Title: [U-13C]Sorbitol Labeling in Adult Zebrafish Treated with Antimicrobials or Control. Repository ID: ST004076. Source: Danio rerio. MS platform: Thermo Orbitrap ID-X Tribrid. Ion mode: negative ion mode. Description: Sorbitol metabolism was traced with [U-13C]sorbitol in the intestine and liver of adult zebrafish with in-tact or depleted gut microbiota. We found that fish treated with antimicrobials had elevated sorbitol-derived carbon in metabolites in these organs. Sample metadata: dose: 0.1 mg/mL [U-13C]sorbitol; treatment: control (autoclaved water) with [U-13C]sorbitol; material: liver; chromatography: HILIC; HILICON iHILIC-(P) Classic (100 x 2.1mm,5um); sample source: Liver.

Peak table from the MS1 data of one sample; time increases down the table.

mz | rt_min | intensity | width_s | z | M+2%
207.012 | 2.30 | 9.5e4 | 2 | - | -
243.044 | 2.30 | 9.4e4 | 2 | - | -
157.087 | 2.30 | 9.2e4 | 4 | - | -
149.945 | 2.30 | 8.5e4 | 2 | - | -
162.982 | 2.30 | 7.4e4 | 3 | - | -
89.024 | 2.30 | 7.2e4 | 2 | - | -
173.009 | 2.30 | 6.9e4 | 3 | - | -
78.959 | 2.30 | 6.5e4 | 2 | - | -
213.113 | 2.30 | 6.4e4 | 2 | - | -
199.007 | 2.30 | 5.9e4 | 2 | - | -
159.102 | 2.30 | 5.7e4 | 2 | - | -
171.066 | 2.30 | 5.3e4 | 2 | - | -
133.076 | 2.30 | 4.3e4 | 2 | - | -
133.077 | 2.30 | 3.6e4 | 2 | - | -
163.076 | 2.30 | 3.1e4 | 3 | - | -
127.897 | 2.30 | 3.0e4 | 2 | - | -
169.087 | 2.30 | 3.0e4 | 3 | - | -
179.035 | 2.30 | 2.9e4 | 3 | - | -
229.058 | 2.30 | 2.7e4 | 2 | - | -
88.004 | 2.30 | 2.7e4 | 2 | - | -
87.009 | 2.30 | 2.7e4 | 2 | - | -
152.072 | 2.30 | 2.6e4 | 3 | - | -
151.040 | 2.30 | 2.4e4 | 2 | - | -
254.049 | 2.30 | 2.4e4 | 2 | - | -
223.064 | 2.30 | 2.4e4 | 2 | - | -
131.035 | 2.30 | 2.4e4 | 2 | - | -
103.957 | 2.30 | 2.2e4 | 2 | - | -
506.325 | 2.30 | 2.2e4 | 3 | - | -
157.050 | 2.30 | 2.1e4 | 3 | - | -
75.009 | 2.30 | 2.0e4 | 3 | - | -
132.827 | 2.31 | 1.1e5 | 2 | - | -
626.346 | 2.31 | 9.2e4 | 3 | 1 | -
137.024 | 2.31 | 9.0e4 | 2 | - | -
545.279 | 2.31 | 9.0e4 | 2 | 1 | -
252.054 | 2.31 | 8.0e4 | 2 | - | -
619.288 | 2.31 | 7.8e4 | 2 | - | -
185.082 | 2.31 | 7.4e4 | 4 | - | -
476.278 | 2.31 | 7.3e4 | 3 | - | -
96.970 | 2.31 | 6.3e4 | 2 | - | -
189.113 | 2.31 | 5.6e4 | 3 | - | -
617.273 | 2.31 | 5.1e4 | 2 | - | -
174.023 | 2.31 | 5.0e4 | 2 | - | -
524.300 | 2.31 | 4.9e4 | 4 | - | -
227.092 | 2.31 | 4.7e4 | 2 | - | -
135.971 | 2.31 | 4.7e4 | 2 | - | -
181.991 | 2.31 | 4.5e4 | 2 | - | -
466.293 | 2.31 | 4.2e4 | 2 | - | -
101.061 | 2.31 | 3.9e4 | 2 | - | -
159.066 | 2.31 | 3.8e4 | 2 | - | -
130.931 | 2.31 | 3.8e4 | 2 | - | -
540.330 | 2.31 | 3.4e4 | 3 | - | -
265.056 | 2.31 | 3.3e4 | 2 | - | -
105.970 | 2.31 | 2.9e4 | 2 | - | -
175.097 | 2.31 | 2.9e4 | 2 | - | -
335.099 | 2.31 | 2.8e4 | 2 | - | -
132.951 | 2.31 | 2.7e4 | 2 | - | -
889.574 | 2.31 | 2.7e4 | 3 | - | -
111.009 | 2.31 | 2.7e4 | 3 | - | -
241.072 | 2.31 | 2.5e4 | 2 | - | -
203.092 | 2.31 | 2.3e4 | 4 | - | -
435.252 | 2.31 | 2.1e4 | 3 | - | -
262.075 | 2.31 | 2.1e4 | 2 | - | -
199.097 | 2.31 | 2.0e4 | 2 | - | -
436.283 | 2.31 | 1.8e4 | 3 | - | -
125.899 | 2.31 | 1.7e4 | 3 | - | -
237.124 | 2.31 | 1.6e4 | 3 | - | -
140.072 | 2.31 | 1.5e4 | 4 | - | -
83.025 | 2.31 | 1.5e4 | 3 | - | -
100.934 | 2.31 | 1.4e4 | 3 | - | -
268.031 | 2.31 | 1.1e5 | 3 | - | -
236.005 | 2.31 | 1.0e5 | 3 | - | -
597.304 | 2.31 | 8.9e4 | 2 | - | -
173.082 | 2.31 | 4.9e4 | 5 | - | -
552.330 | 2.31 | 4.2e4 | 3 | - | -
125.900 | 2.31 | 3.8e4 | 3 | - | -
181.062 | 2.31 | 2.9e4 | 3 | - | -
208.985 | 2.31 | 2.9e4 | 2 | - | -
568.362 | 2.31 | 2.6e4 | 4 | - | -
135.045 | 2.31 | 2.3e4 | 5 | - | -
270.101 | 2.31 | 2.0e4 | 12 | - | -
132.868 | 2.31 | 1.7e4 | 3 | - | -
296.082 | 2.32 | 2.9e4 | 4 | - | -
134.047 | 2.32 | 2.8e4 | 5 | - | -
209.066 | 2.32 | 1.8e4 | 2 | - | -
250.093 | 2.32 | 1.2e4 | 3 | - | -
256.236 | 2.32 | 9.8e3 | 14 | - | -
530.302 | 2.33 | 8.8e3 | 2 | - | -
233.154 | 2.33 | 5.3e3 | 14 | - | -
540.367 | 2.33 | 4.8e3 | 2 | - | -
790.539 | 2.33 | 3.4e3 | 5 | - | -
169.098 | 2.33 | 5.8e3 | 19 | - | -
183.077 | 2.33 | 3.7e3 | 4 | - | -
166.051 | 2.34 | 1.3e4 | 4 | - | -
227.201 | 2.34 | 5.0e3 | 15 | - | -
129.092 | 2.34 | 4.8e3 | 6 | - | -
279.233 | 2.34 | 4.1e3 | 10 | - | -
82.041 | 2.35 | 5.8e3 | 6 | - | -
137.035 | 2.35 | 5.0e3 | 4 | - | -
185.082 | 2.36 | 5.7e4 | 3 | - | -
124.052 | 2.36 | 3.6e4 | 4 | - | -
